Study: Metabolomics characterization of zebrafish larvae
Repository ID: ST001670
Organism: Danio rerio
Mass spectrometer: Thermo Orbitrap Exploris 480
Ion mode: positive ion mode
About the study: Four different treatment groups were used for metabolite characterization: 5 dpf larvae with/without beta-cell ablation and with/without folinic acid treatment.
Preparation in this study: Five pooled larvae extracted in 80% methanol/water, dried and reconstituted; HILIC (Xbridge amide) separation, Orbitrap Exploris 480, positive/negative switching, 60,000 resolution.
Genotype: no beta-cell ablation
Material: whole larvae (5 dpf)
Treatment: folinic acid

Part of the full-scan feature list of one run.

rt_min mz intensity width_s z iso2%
4.86 721.586 1.9e6 29 1 12
4.86 81.045 1.3e6 4 - -
4.86 754.538 9.9e5 38 - -
4.91 85.076 1.5e6 3 - -
4.91 124.087 1.0e6 3 - -
4.94 81.045 1.9e6 20 - -
5.01 788.522 1.5e6 33 1 -
5.01 280.104 7.9e5 28 - -
5.04 830.569 1.3e7 34 1 -
5.04 245.186 1.4e6 19 1 -
5.04 111.055 1.4e6 6 - -
5.04 566.428 8.3e5 48 - -
5.09 111.055 1.3e6 7 - -
5.10 85.076 1.3e6 3 - -
5.10 124.087 1.3e6 3 - -
5.17 146.064 2.0e6 13 - -
5.18 159.028 1.0e6 16 - -
5.22 146.051 1.6e7 7 - -
5.25 137.046 2.6e7 20 1 -
5.25 146.051 1.7e7 14 - -
5.25 792.553 2.2e6 38 1 -
5.25 145.047 2.0e6 20 - -
5.25 820.585 1.4e6 37 1 -
5.25 730.538 1.1e6 45 - -
5.25 273.084 8.5e5 16 1 -
5.25 856.583 8.4e5 71 1 -
5.31 81.045 1.9e6 6 1 -
5.35 318.081 1.3e6 18 - -
5.35 192.159 9.9e5 11 1 -
5.36 81.045 2.1e6 15 - -
5.40 236.078 3.7e7 26 - -
5.40 296.099 4.6e6 24 - -
5.40 85.076 1.7e6 5 - -
5.43 703.575 1.0e7 36 1 -
5.43 237.081 3.7e6 24 - -
5.43 194.067 2.2e6 23 - -
5.48 238.081 7.8e5 23 - -
5.57 114.066 1.0e6 13 - -
5.59 238.093 1.5e8 24 1 1
5.59 780.554 3.5e7 40 1 -
5.59 260.075 4.1e6 28 1 -
5.59 220.083 3.0e6 24 - -
5.59 192.088 2.4e6 22 - -
5.59 239.090 1.9e6 22 - -
5.59 475.180 1.6e6 20 - -
5.59 86.729 1.3e6 40 - -
5.59 818.569 1.2e6 40 1 -
5.59 738.507 8.5e5 36 1 -
5.60 81.045 1.9e6 7 - -
5.60 165.065 1.1e6 22 - -
5.62 238.109 1.1e6 24 - -
5.69 164.057 1.4e7 29 - -
5.69 782.565 6.7e6 43 - -
5.70 175.062 1.7e6 28 - -
5.70 166.072 1.4e6 29 1 -
5.70 114.066 9.6e5 12 - -
5.71 81.045 1.9e6 5 - -
5.74 165.060 9.7e5 28 - -
5.80 188.067 7.5e5 18 1 -
5.83 756.554 2.8e6 43 1 -
5.83 81.045 1.5e6 3 - -
5.84 783.571 2.3e6 44 1 -
5.84 89.620 1.3e6 21 - -
5.85 790.575 1.1e6 50 1 -
5.85 834.592 7.8e5 48 - -
5.89 81.045 2.0e6 16 - -
5.89 89.620 1.4e6 23 - -
5.91 832.584 4.3e6 79 - -
5.91 741.591 2.8e6 15 1 -
5.91 705.587 1.7e6 41 1 10
5.91 732.554 1.2e6 36 - -
5.91 794.566 7.4e5 64 - -
5.96 806.569 3.8e7 41 1 16
5.96 833.588 2.2e6 55 - -
5.96 758.569 2.0e6 37 1 -
5.96 89.731 7.6e5 20 - -
6.04 764.522 3.0e6 37 1 -
6.04 809.581 1.5e6 43 - -
6.04 706.539 7.5e5 34 - -
6.04 89.731 7.4e5 14 - -
6.11 296.099 1.4e6 3 1 -
6.14 81.045 1.7e6 5 - -
6.14 224.114 9.5e5 15 1 -
6.18 231.170 1.4e6 10 1 -
6.19 214.065 9.9e6 6 1 4
6.19 242.100 2.6e6 3 1 -
6.19 504.172 2.0e6 5 1 5
6.19 252.127 8.1e5 3 - -
6.19 402.234 8.0e5 4 1 -
6.20 220.118 4.3e7 4 1 1
6.20 230.145 1.4e7 4 - -
6.20 314.181 6.9e6 4 1 2
6.20 297.154 2.3e6 3 1 -
6.20 229.142 2.3e6 4 - -
6.20 319.136 2.2e6 3 1 -
6.20 358.207 1.3e6 4 1 -
6.20 202.107 1.3e6 4 1 -
6.20 231.084 1.1e6 4 1 -
6.20 223.054 9.9e5 23 - -
6.21 270.155 1.9e6 4 1 2
